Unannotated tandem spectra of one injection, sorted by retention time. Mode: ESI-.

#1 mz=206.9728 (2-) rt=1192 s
strong (>30%): 118.9923 127.8695 162.9824
medium (5-30%): 75.0022 125.8724 157.8629 159.8595 162.8384 163.8464 174.8606 206.9719

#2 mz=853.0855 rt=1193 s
strong (>30%): 213.0147 853.0920
medium (5-30%): 281.0022 651.3920

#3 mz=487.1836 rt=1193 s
strong (>30%): 73.0397 259.1071 487.1833
medium (5-30%): 85.0401 173.0584 219.0009
weak (<5%): 114.0118 356.1129

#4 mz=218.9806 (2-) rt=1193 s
strong (>30%): 61.9873 129.8668 160.8416 174.9896 184.8762 198.9817 201.8344 201.8802 202.8871 215.9779
medium (5-30%): 60.7454 127.8692 170.9872 175.0368

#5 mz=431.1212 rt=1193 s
strong (>30%): 173.0580 199.0375 215.9735 231.0757
medium (5-30%): 57.0083 143.0499 171.0562 215.9481 231.0087 390.9959 411.0071 431.1214
weak (<5%): 187.0972

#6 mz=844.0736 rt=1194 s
strong (>30%): 215.9300 215.9563
medium (5-30%): 239.0552 258.1754 405.1183

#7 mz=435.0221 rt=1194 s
strong (>30%): 435.0234
weak (<5%): 75.9166 104.9991 152.9938 174.9557 291.1257 300.8231 306.9980 327.0050 347.0127 374.9942 415.0162

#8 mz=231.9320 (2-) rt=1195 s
strong (>30%): 99.9249 115.9201 116.9279 127.8695 143.9514 159.8596 175.9415 181.8969 186.9341 187.9421 216.4157
medium (5-30%): 100.9328 129.9355 142.9436

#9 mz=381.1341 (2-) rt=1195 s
strong (>30%): 381.1343
medium (5-30%): 60.6304 154.0533 208.0751 217.5898 217.6156 240.0656 340.9838
weak (<5%): 83.7108 92.6799 229.2839 294.6837 320.9954 349.3647

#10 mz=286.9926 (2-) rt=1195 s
strong (>30%): 286.9926
medium (5-30%): 217.5884 226.9950 266.9846
weak (<5%): 50.6718 54.1970 59.0239 60.6284 73.0397 146.1148 150.7208 219.2823 236.9948 246.9985

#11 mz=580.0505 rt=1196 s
strong (>30%): 580.0507
medium (5-30%): 215.1845 367.0364
weak (<5%): 60.9298 215.0938 215.1487 215.2155 324.9875 347.0313 491.0466 492.8099 531.3520 559.0364 560.0436

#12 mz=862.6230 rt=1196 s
strong (>30%): 213.0146 219.1040
medium (5-30%): 83.0951 329.7887 435.0222 435.4060 441.1235 621.8918

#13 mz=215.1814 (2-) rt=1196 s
strong (>30%): 125.8725
medium (5-30%): 126.8803 157.8625 182.8595
weak (<5%): 122.8929 194.9873

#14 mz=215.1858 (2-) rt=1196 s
strong (>30%): 125.8725
medium (5-30%): 126.8804 157.8626 182.8596 217.5115
weak (<5%): 194.9876

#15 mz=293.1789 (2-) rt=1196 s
strong (>30%): 96.9592 293.1799
medium (5-30%): 217.4893
weak (<5%): 60.6326 60.6357 164.8350 252.9903 272.9984 301.6606

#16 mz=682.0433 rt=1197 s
strong (>30%): 453.0338 682.0436
medium (5-30%): 143.0108 213.0143 219.1012 650.0525
weak (<5%): 92.9946 229.0112

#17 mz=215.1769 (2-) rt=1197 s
strong (>30%): 125.8725 157.8626
medium (5-30%): 126.8802 182.8603
weak (<5%): 170.8700 194.9874 218.6989

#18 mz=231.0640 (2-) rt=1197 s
strong (>30%): 159.0423 184.9501 231.0638
medium (5-30%): 99.9249 115.9197 127.8695 140.9599 156.9548 167.0671 175.9414 181.8968 187.0729 187.9418 217.3744

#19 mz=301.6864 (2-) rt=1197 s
strong (>30%): 221.8427 263.8903 265.8869
medium (5-30%): 83.8281 89.2682 112.9845 169.4430 219.0748 219.0994 223.8400 242.6975 250.8640 262.8828 264.8796

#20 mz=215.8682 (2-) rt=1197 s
strong (>30%): 125.8725
medium (5-30%): 126.8805 157.8626
weak (<5%): 170.8707

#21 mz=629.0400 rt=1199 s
strong (>30%): 629.0397
medium (5-30%): 60.9316 215.0116 215.0461
weak (<5%): 214.9875 215.0776 285.9044 313.8242 416.0295 481.0029 596.0764 597.9356

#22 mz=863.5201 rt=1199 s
strong (>30%): 213.0139 219.0968 219.1231 221.2193 783.8419
medium (5-30%): 86.9084 135.0868 391.9277

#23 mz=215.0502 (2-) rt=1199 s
strong (>30%): 125.8725
medium (5-30%): 126.8802 157.8625 182.8592 194.9881
weak (<5%): 219.1128

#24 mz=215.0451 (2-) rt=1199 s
strong (>30%): 125.8725
medium (5-30%): 126.8803 157.8626 182.8598 194.9870
weak (<5%): 122.8937 170.8707

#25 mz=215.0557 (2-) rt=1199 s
strong (>30%): 125.8724
medium (5-30%): 126.8802 157.8625 182.8597 194.9871
weak (<5%): 166.9920

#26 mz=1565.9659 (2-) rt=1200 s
strong (>30%): 215.2429 215.2693
medium (5-30%): 172.2567 233.1032 235.0688 235.5724 516.1652 608.6928 1563.6836

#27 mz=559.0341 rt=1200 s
strong (>30%): 559.0356
medium (5-30%): 215.2375 215.2637
weak (<5%): 58.0256 68.0906 102.9953 271.1059 531.3654

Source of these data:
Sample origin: Danio rerio
Instrument: Thermo Q Exactive HF-X Orbitrap
Study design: Lipidomics of skeletal muscle from zebrafish lacking Tango2, a gene mutated in human episodic rhabdomyolysis, compared with wild-type siblings. The study asks how Tango2 deficiency alters glycerolipid composition at the basal state.
Sample: material: muscle; genotype: tango2 mutant; method: reversed phase C18, positive/negative switching, lipidomics; time: 4 weeks; chromatography: Reversed phase; ACQUITY UPLC BEH C18 (100 x 2.1mm,1.7um)
Data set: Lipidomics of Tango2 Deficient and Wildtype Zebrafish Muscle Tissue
